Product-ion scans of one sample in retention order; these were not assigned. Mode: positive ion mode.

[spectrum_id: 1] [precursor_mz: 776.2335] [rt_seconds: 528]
MZ	Relative
180.0102	16
207.0346	31
216.0049	19
223.0632	32
225.0453	16
225.0723	16
267.0094	26
267.9958	40
281.0506	25
282.0511	30
285.0091	21
285.0314	21
287.0138	17
299.0639	18
300.0603	42
341.0168	21
355.0670	69
356.0767	90
359.0242	79
360.0261	19
371.1001	100
372.0999	67
373.0917	31
389.1108	56
429.0816	34
430.0905	38
445.1262	40
446.1183	25
503.0993	34
504.1016	18
513.3027	19
519.1440	36
693.9889	36
772.6685	56
773.6787	44
776.2260	21
//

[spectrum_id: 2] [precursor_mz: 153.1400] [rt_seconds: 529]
MZ	Relative
152.0863	12
153.0779	24
153.1003	27
153.1367	100
//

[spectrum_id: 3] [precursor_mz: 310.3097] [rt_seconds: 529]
MZ	Relative
228.1368	30
252.1521	12
268.1361	14
268.3007	14
286.0625	24
308.3302	21
310.3088	100
//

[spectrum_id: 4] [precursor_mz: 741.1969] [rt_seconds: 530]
MZ	Relative
148.0675	10
149.0596	11
178.9984	9
191.1482	11
195.8543	13
239.1060	10
240.0956	14
266.0194	13
281.0511	74
282.0645	12
283.0437	10
285.0034	12
299.0654	100
299.0990	14
300.0596	12
313.1178	11
322.0815	10
327.9756	18
355.0704	27
359.0237	16
369.1268	13
429.0506	14
429.0963	28
430.0826	12
433.0477	17
433.3035	13
503.1135	57
504.0942	23
505.1249	10
540.3455	10
680.4354	14
685.5532	12
701.4059	14
737.4725	10
737.5349	12
738.7814	38
//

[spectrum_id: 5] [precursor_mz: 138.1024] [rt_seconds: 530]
MZ	Relative
79.0207	100
79.0341	57
138.1015	85
//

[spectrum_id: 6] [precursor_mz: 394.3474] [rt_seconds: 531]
MZ	Relative
149.0141	12
207.0910	6
322.2461	13
323.2460	13
337.2117	10
394.3460	100
//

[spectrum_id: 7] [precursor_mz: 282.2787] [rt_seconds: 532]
MZ	Relative
111.1154	19
169.0800	19
191.1700	8
240.1148	21
240.2683	13
282.2825	100
//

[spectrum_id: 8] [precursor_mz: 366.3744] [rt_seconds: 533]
MZ	Relative
97.1000	62
139.1112	50
153.1243	59
163.1411	60
204.0945	74
235.1552	59
254.2468	53
279.2003	41
282.2872	68
307.3337	59
349.3378	100
350.3336	64
364.1798	64
364.3430	69
//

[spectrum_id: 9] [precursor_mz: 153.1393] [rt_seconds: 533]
MZ	Relative
116.9889	20
126.0621	5
153.1356	100
//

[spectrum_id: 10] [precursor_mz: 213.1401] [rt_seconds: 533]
MZ	Relative
123.1140	23
131.0236	17
180.1065	22
185.1066	7
199.0994	14
203.1608	18
213.1400	100
//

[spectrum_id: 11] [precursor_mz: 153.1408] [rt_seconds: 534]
MZ	Relative
136.0904	12
153.1375	100
//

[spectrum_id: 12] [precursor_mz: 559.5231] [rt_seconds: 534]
MZ	Relative
133.1015	12
441.4424	12
557.5713	9
559.5153	100
//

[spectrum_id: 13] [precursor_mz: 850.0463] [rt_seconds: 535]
MZ	Relative
133.0810	13
157.1198	11
158.1174	12
206.0585	11
214.9665	9
233.1804	11
247.9171	9
315.2089	8
355.0976	11
445.6944	8
480.0188	16
506.5267	9
563.9588	12
583.2700	8
594.3844	9
655.9674	19
674.4536	10
675.9921	7
694.0386	9
708.6236	14
711.0112	10
713.4755	7
738.7625	8
740.5207	8
808.0090	100
808.1257	12
808.9482	8
809.0304	12
810.0104	7
821.5961	13
830.6042	7
845.6258	11
846.8210	12
847.8234	11
848.4818	8
850.0562	36
//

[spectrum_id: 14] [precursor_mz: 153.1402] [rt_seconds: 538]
MZ	Relative
125.0824	11
153.1414	100
//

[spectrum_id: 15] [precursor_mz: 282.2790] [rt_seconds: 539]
MZ	Relative
97.0989	59
207.2198	100
235.1017	40
236.0605	64
238.0656	63
240.2595	82
263.2300	44
265.2013	11
//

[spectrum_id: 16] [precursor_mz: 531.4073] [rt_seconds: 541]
MZ	Relative
84.0729	11
97.1031	8
104.9990	39
109.1032	11
111.1191	16
153.0507	8
209.0470	10
273.1880	11
274.1856	13
291.1982	37
293.2027	13
298.1978	5
345.2100	16
346.2227	8
348.1770	5
514.5031	10
529.5099	5
531.4025	100
//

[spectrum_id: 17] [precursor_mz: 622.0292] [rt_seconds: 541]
MZ	Relative
95.0846	6
171.9518	6
191.9498	6
197.1313	4
214.0024	6
226.9145	8
227.9298	3
232.9171	4
272.9432	6
273.1865	5
276.9278	6
285.2028	6
289.9276	4
290.9349	8
291.9272	6
292.9232	4
309.9576	7
310.9660	4
329.1899	8
329.9531	4
331.9477	4
333.9434	4
347.9713	4
349.9641	7
351.9726	4
371.9745	3
393.9596	5
413.9747	4
457.2707	7
478.9826	4
538.9620	6
539.9962	4
603.3762	4
619.4259	5
620.4418	4
622.0260	100
//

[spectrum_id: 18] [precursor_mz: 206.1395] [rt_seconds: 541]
MZ	Relative
134.0557	11
170.1362	20
177.0919	11
188.1322	16
206.1408	100
//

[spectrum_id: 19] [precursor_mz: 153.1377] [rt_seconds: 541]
MZ	Relative
152.0798	85
152.1184	46
153.1100	14
153.1380	100
//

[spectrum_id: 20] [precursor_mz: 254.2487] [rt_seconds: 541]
MZ	Relative
125.1335	19
173.1293	20
194.1637	14
195.1413	21
212.2453	11
219.2110	15
254.2525	100
//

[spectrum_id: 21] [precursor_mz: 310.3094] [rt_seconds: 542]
MZ	Relative
123.1180	25
139.1493	33
151.0710	28
310.3101	100
//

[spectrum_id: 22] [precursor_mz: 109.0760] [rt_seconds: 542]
MZ	Relative
108.9926	16
109.0763	100
//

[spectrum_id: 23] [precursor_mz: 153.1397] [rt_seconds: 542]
MZ	Relative
152.0790	16
152.1257	3
153.0643	38
153.1378	100
//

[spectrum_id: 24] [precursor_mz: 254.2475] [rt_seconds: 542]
MZ	Relative
223.2009	23
254.2471	100
//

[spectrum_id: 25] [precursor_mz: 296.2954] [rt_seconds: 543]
MZ	Relative
121.1024	68
125.1331	98
155.1743	72
171.0020	100
172.1159	27
178.1848	10
219.1854	77
228.1233	91
239.1077	58
254.2910	81
268.1665	69
279.2287	78
294.2827	76
//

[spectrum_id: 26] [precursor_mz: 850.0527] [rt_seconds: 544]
MZ	Relative
99.0822	14
115.1109	16
243.9389	8
248.1573	8
254.1726	12
255.2508	11
293.1893	10
315.9265	15
333.2277	8
341.0112	11
355.0700	7
367.9941	13
375.2639	7
393.2813	4
434.9377	4
444.9884	11
445.1377	12
544.9672	8
548.4454	4
564.3826	9
633.5428	9
675.9928	10
696.0312	7
703.4221	6
775.5208	7
786.6052	6
788.7612	14
803.5843	7
808.0062	100
808.1824	5
808.9995	45
810.0090	6
812.9872	4
833.1921	6
846.5354	13
847.7515	5
//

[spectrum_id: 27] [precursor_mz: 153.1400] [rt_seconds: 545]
MZ	Relative
135.0904	8
153.1377	100
//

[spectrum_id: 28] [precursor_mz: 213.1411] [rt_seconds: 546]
MZ	Relative
157.0782	20
168.0826	12
213.1398	100
//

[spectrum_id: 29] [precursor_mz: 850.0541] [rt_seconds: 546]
MZ	Relative
118.0957	28
227.9277	17
319.9351	13
371.2402	10
421.2630	16
430.0925	12
471.9635	14
509.2661	12
533.3798	15
543.9722	11
619.4164	18
625.4221	18
675.9769	25
676.0544	20
676.9870	13
680.2974	8
695.9759	17
697.5401	13
738.5176	14
776.8922	17
793.6807	13
808.0038	100
809.0016	27
809.0462	10
809.9988	28
813.3257	16
833.5679	8
845.6877	5
845.9750	21
847.5629	11
850.0483	18
//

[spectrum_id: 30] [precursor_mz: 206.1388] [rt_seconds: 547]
MZ	Relative
147.0523	53
149.0938	64
165.1210	53
166.0962	42
188.1345	100
//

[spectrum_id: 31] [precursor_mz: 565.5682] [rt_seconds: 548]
MZ	Relative
139.1488	7
151.1460	1
245.2150	7
281.2948	9
282.2766	59
283.2804	20
284.2867	6
299.2993	10
299.3457	2
300.3107	8
309.3305	10
310.3080	58
310.3416	13
311.3117	13
312.0268	2
327.3347	10
328.3431	9
437.5332	8
498.3810	8
547.5745	6
549.5847	10
550.5557	5
565.5710	100
//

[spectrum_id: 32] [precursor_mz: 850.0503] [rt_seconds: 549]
MZ	Relative
99.0827	17
221.0835	10
237.9781	12
246.9203	15
248.9181	19
258.0968	10
281.0699	11
285.0100	48
299.0569	46
300.0605	26
301.0542	13
324.9796	13
327.0301	10
340.0410	10
355.0741	54
356.0356	10
356.0652	12
357.0803	19
359.0411	21
371.1078	29
372.1014	34
373.1046	10
399.0142	13
401.9730	15
418.9982	17
445.1143	17
446.1184	16
595.3740	12
655.9655	29
675.9809	14
733.5898	17
807.3807	14
808.0036	100
808.1057	15
809.0032	20
850.0509	43
//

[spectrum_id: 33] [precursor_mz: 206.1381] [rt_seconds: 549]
MZ	Relative
148.0871	17
161.0958	9
163.9585	18
165.1062	19
166.1100	17
170.1176	19
189.0676	15
206.1360	100
//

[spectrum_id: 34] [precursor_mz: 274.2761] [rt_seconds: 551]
MZ	Relative
113.1317	12
207.1386	5
230.1371	12
232.1169	15
256.2769	4
274.2764	100
//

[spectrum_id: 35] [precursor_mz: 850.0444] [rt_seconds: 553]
MZ	Relative
140.0593	7
223.0612	8
225.0351	12
233.1689	15
236.9553	7
239.1065	7
259.1442	13
278.9702	12
281.0459	13
301.0704	8
319.9315	9
342.0280	9
355.0563	16
359.9428	8
361.0237	13
369.9534	5
371.1085	18
373.0856	8
429.0919	7
445.1123	7
471.9547	6
475.4242	6
563.9754	4
564.9951	7
569.3264	4
577.1215	10
635.9838	8
671.4487	13
676.0058	13
734.5716	6
808.0015	100
808.2417	6
809.0163	14
814.0334	6
846.9113	4
847.5318	6
//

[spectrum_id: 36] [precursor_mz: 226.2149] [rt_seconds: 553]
MZ	Relative
97.1041	30
167.1752	39
172.9836	33
183.0819	30
184.2046	27
226.2130	100
//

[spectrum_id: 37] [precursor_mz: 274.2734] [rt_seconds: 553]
MZ	Relative
217.1413	27
274.2756	100
//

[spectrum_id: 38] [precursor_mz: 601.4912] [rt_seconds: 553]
MZ	Relative
94.0626	15
123.1153	7
164.9854	33
165.9924	10
179.0031	31
195.0008	9
196.9777	18
199.0114	11
210.9926	18
213.0029	11
221.0181	10
223.9892	10
229.0087	32
236.0254	8
267.0861	11
273.1107	9
284.0850	15
299.0753	15
325.2771	12
355.0086	10
379.2774	9
403.3228	5
529.4593	12
582.4974	8
601.4855	100
//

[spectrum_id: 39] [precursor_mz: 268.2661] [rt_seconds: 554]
MZ	Relative
97.0653	12
160.0950	14
169.0457	10
177.1715	5
181.1562	10
197.1763	10
226.2621	16
228.0209	16
249.2158	14
268.2628	100
//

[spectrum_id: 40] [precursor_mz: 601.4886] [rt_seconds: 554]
MZ	Relative
112.0791	31
124.0851	5
162.9657	15
164.9864	18
179.0020	42
181.0023	29
197.0109	39
213.0130	45
214.0105	22
214.9899	41
216.9823	12
220.0151	8
229.0121	26
229.9972	15
245.1187	14
267.0823	16
283.0794	18
284.0763	6
343.3091	24
344.1590	8
435.2752	17
448.2834	17
449.2872	18
551.8959	18
578.9781	19
601.4873	100
//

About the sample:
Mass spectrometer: maXis
Method: C18 reverse phase, ESI positive, maXis
Run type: blank
Title: Children Saliva
